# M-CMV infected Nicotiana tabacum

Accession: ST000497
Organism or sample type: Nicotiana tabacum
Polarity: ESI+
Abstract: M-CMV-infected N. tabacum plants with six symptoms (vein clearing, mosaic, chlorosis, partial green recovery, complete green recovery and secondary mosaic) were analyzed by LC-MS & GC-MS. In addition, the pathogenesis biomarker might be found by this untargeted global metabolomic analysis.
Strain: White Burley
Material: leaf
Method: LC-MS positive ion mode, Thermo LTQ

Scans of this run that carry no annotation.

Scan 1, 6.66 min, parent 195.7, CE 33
162.9;5
163.9;100
181.7;4

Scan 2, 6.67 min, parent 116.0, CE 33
83.8;100
115.9;81

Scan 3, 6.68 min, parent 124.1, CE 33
67.9;12
106.2;11
106.9;100
123.9;96

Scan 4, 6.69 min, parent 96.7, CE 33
55.0;1
96.8;100

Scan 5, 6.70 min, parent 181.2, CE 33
132.1;5
133.1;61
134.1;100
135.0;25
149.0;29
162.1;8
163.0;23

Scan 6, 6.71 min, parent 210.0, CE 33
164.0;6
177.8;100
193.1;7
195.6;6

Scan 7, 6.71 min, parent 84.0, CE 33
83.9;100

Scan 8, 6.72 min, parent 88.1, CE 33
87.1;12
88.0;100

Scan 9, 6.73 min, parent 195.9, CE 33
163.1;6
163.9;100
181.6;6

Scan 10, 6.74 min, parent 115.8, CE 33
83.9;100
116.0;73

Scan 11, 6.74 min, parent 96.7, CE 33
68.9;1
77.9;1
79.0;1
96.8;100

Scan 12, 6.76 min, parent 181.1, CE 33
133.0;60
134.0;100
135.1;29
148.9;22
162.0;5
163.0;24
